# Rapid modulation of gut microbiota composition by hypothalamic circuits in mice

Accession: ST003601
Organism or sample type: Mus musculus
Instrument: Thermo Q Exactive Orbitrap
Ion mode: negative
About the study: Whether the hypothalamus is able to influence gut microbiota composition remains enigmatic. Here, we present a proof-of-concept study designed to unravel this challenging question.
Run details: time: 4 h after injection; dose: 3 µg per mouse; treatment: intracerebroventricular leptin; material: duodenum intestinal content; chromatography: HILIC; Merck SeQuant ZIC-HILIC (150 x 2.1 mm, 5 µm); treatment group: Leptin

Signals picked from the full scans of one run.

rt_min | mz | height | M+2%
2.60 | 80.966 | 4.3e5 | -
2.60 | 647.344 | 3.7e5 | -
2.60 | 254.015 | 3.7e5 | -
2.60 | 440.211 | 3.6e5 | -
2.60 | 130.931 | 3.6e5 | -
2.60 | 132.869 | 3.6e5 | -
2.60 | 181.019 | 3.5e5 | -
2.60 | 386.165 | 3.5e5 | -
2.60 | 169.052 | 3.4e5 | -
2.60 | 83.026 | 3.3e5 | -
2.60 | 306.138 | 3.0e5 | -
2.60 | 128.019 | 3.0e5 | -
2.60 | 408.134 | 3.0e5 | -
2.60 | 403.198 | 3.0e5 | -
2.60 | 368.118 | 3.0e5 | -
2.60 | 304.122 | 2.9e5 | -
2.60 | 245.984 | 2.9e5 | -
2.60 | 237.081 | 2.9e5 | -
2.60 | 409.060 | 2.6e5 | -
2.60 | 545.278 | 2.6e5 | -
2.60 | 492.242 | 2.5e5 | -
2.60 | 144.925 | 2.2e5 | -
2.60 | 139.005 | 2.2e5 | -
2.60 | 84.010 | 2.1e5 | -
2.60 | 221.031 | 2.1e5 | -
2.60 | 348.149 | 2.0e5 | -
2.60 | 441.214 | 1.8e5 | -
2.60 | 378.196 | 1.7e5 | -
2.60 | 102.021 | 1.6e5 | -
2.60 | 113.026 | 1.6e5 | -
2.60 | 82.947 | 1.5e5 | -
2.60 | 155.000 | 1.5e5 | -
2.60 | 346.133 | 1.5e5 | -
2.60 | 284.027 | 1.5e5 | -
2.60 | 118.905 | 1.4e5 | -
2.60 | 84.944 | 1.2e5 | -
2.60 | 265.148 | 1.2e5 | -
2.60 | 552.298 | 1.2e5 | -
2.60 | 105.020 | 1.1e5 | -
2.60 | 116.908 | 1.0e5 | -
2.60 | 114.021 | 9.3e4 | -
2.60 | 410.167 | 9.1e4 | -
2.60 | 391.271 | 9.0e4 | -
2.60 | 72.993 | 8.0e4 | -
2.60 | 259.022 | 8.0e4 | -
2.60 | 126.021 | 7.6e4 | -
2.60 | 233.103 | 7.3e4 | -
2.60 | 311.169 | 7.1e4 | -
2.60 | 174.024 | 7.0e4 | -
2.60 | 358.133 | 6.9e4 | -
2.60 | 115.922 | 4.6e4 | -
2.65 | 246.992 | 7.6e5 | -
2.65 | 223.050 | 6.2e5 | -
2.65 | 168.068 | 5.9e5 | -
2.65 | 290.107 | 5.7e5 | -
2.65 | 390.159 | 4.5e5 | -
2.65 | 193.051 | 4.2e5 | -
2.65 | 250.068 | 3.7e5 | -
2.65 | 206.997 | 3.2e5 | -
2.65 | 202.073 | 2.6e5 | -
2.65 | 274.087 | 2.4e5 | -
2.65 | 510.290 | 2.3e5 | -
2.65 | 225.046 | 2.2e5 | -
2.65 | 103.005 | 2.0e5 | -
2.65 | 223.065 | 1.6e5 | -
2.65 | 301.140 | 1.5e5 | -
2.65 | 203.057 | 1.2e5 | -
2.65 | 144.993 | 1.1e5 | -
2.65 | 226.987 | 1.1e5 | -
2.65 | 609.366 | 9.4e4 | -
2.65 | 434.222 | 9.3e4 | -
2.65 | 386.193 | 8.5e4 | -
2.65 | 208.066 | 6.5e4 | -
2.65 | 126.032 | 6.1e4 | -
2.65 | 90.995 | 4.1e4 | -
2.71 | 352.122 | 3.7e5 | -
2.71 | 431.193 | 2.2e5 | -
2.71 | 136.864 | 1.1e5 | -
2.71 | 496.236 | 1.0e5 | -
2.71 | 244.047 | 8.0e4 | -
2.71 | 137.037 | 8.0e4 | -
2.76 | 68.996 | 9.3e5 | -
2.76 | 308.099 | 6.1e5 | -
2.76 | 293.078 | 3.3e5 | -
2.76 | 362.164 | 3.2e5 | -
2.76 | 513.252 | 3.1e5 | -
2.76 | 188.057 | 2.2e5 | -
2.76 | 244.029 | 1.9e5 | -
2.76 | 228.985 | 1.4e5 | -
2.76 | 311.074 | 1.0e5 | -
2.76 | 174.042 | 1.0e5 | -
2.76 | 471.242 | 9.9e4 | -
2.76 | 191.032 | 9.7e4 | -
2.76 | 129.034 | 6.4e4 | -
2.76 | 200.057 | 4.0e4 | -
2.82 | 190.073 | 7.0e5 | -
2.82 | 443.192 | 5.9e5 | -
2.82 | 134.051 | 5.7e5 | -
2.82 | 138.057 | 4.8e5 | -
2.82 | 164.013 | 2.7e5 | -
2.82 | 429.177 | 2.2e5 | -
2.82 | 507.223 | 2.1e5 | -
2.82 | 472.256 | 2.1e5 | -
2.82 | 100.935 | 8.5e4 | -
2.82 | 182.976 | 7.3e4 | -
2.82 | 699.499 | 5.7e4 | -
2.82 | 162.840 | 5.5e4 | -
2.87 | 261.007 | 6.6e5 | -
2.87 | 344.040 | 6.0e5 | -
2.87 | 328.188 | 5.0e5 | -
2.87 | 215.104 | 3.9e5 | -
2.87 | 318.102 | 2.3e5 | -
2.87 | 321.095 | 2.0e5 | -
2.87 | 254.049 | 1.8e5 | -
2.87 | 287.008 | 1.8e5 | -
2.87 | 195.070 | 1.5e5 | -
2.87 | 322.133 | 1.1e5 | -
2.87 | 487.237 | 1.1e5 | -
2.87 | 248.023 | 8.5e4 | -
2.87 | 351.018 | 7.6e4 | -
2.87 | 288.018 | 7.3e4 | -
2.87 | 160.843 | 4.2e4 | -
2.87 | 649.356 | 3.8e4 | -
2.87 | 90.990 | 3.4e4 | -
2.92 | 320.117 | 5.7e5 | -
2.92 | 401.182 | 4.0e5 | -
2.92 | 405.213 | 3.8e5 | -
2.92 | 336.149 | 3.7e5 | -
2.92 | 509.275 | 3.1e5 | -
2.92 | 332.118 | 2.6e5 | -
2.92 | 335.023 | 1.2e5 | -
2.92 | 390.123 | 7.2e4 | -
2.92 | 227.104 | 4.9e4 | -
2.92 | 171.079 | 3.7e4 | -
2.92 | 194.104 | 2.8e4 | -
2.98 | 159.031 | 8.1e5 | -
2.98 | 91.001 | 5.3e5 | -
2.98 | 245.013 | 2.7e5 | -
2.98 | 441.177 | 2.6e5 | -
2.98 | 647.345 | 2.4e5 | -
2.98 | 273.109 | 2.0e5 | -
2.98 | 146.047 | 1.1e5 | -
2.98 | 274.093 | 7.4e4 | -
3.04 | 197.991 | 6.6e5 | -
3.04 | 103.005 | 6.5e5 | -
3.04 | 705.345 | 4.6e5 | -
3.04 | 719.324 | 4.3e5 | -
3.04 | 372.076 | 3.6e5 | -
3.04 | 133.993 | 1.5e5 | -
3.04 | 219.993 | 1.1e5 | -
3.04 | 147.031 | 9.3e4 | -
3.04 | 187.026 | 7.4e4 | -
3.04 | 199.986 | 6.2e4 | -
3.09 | 343.082 | 8.8e5 | -
3.09 | 303.003 | 5.7e5 | -
3.09 | 359.011 | 5.3e5 | -
3.09 | 111.976 | 3.9e5 | -
3.09 | 126.901 | 3.7e5 | -
3.09 | 79.958 | 3.4e5 | -
3.09 | 193.036 | 2.6e5 | -
3.09 | 91.991 | 1.6e5 | -
3.09 | 136.992 | 1.3e5 | -
3.09 | 95.953 | 1.3e5 | -
3.09 | 229.010 | 8.8e4 | -
3.09 | 126.945 | 8.7e4 | -
3.09 | 317.019 | 8.4e4 | -
3.09 | 172.063 | 7.3e4 | -
3.09 | 109.042 | 4.1e4 | -
3.14 | 318.932 | 7.7e5 | -
3.14 | 316.739 | 7.0e5 | -
3.14 | 624.254 | 2.9e5 | -
3.14 | 318.737 | 2.9e5 | -
3.14 | 229.006 | 2.0e5 | -
3.14 | 332.948 | 1.7e5 | -
3.14 | 479.192 | 1.4e5 | -
3.14 | 610.275 | 1.0e5 | -
3.14 | 313.239 | 5.1e4 | -
3.14 | 88.005 | 3.6e4 | -
3.20 | 80.975 | 6.2e5 | -
3.20 | 433.208 | 2.2e5 | -
3.20 | 303.083 | 1.3e5 | -
3.25 | 224.804 | 3.8e5 | -
3.25 | 305.081 | 3.1e5 | -
3.25 | 181.052 | 2.4e5 | -
3.25 | 485.222 | 9.3e4 | -
3.25 | 225.008 | 6.5e4 | -
3.25 | 136.972 | 5.9e4 | -
3.30 | 179.998 | 8.0e5 | -
3.30 | 128.071 | 7.6e5 | -
3.30 | 527.268 | 6.6e5 | -
3.30 | 261.007 | 6.2e5 | -
3.30 | 556.332 | 6.1e5 | -
3.30 | 334.133 | 3.8e5 | -
3.30 | 245.013 | 3.5e5 | -
3.30 | 124.576 | 3.3e5 | -
3.30 | 223.065 | 3.1e5 | -
3.30 | 155.875 | 2.5e5 | -
3.30 | 360.149 | 2.3e5 | -
3.30 | 128.321 | 2.0e5 | -
3.30 | 404.175 | 2.0e5 | -
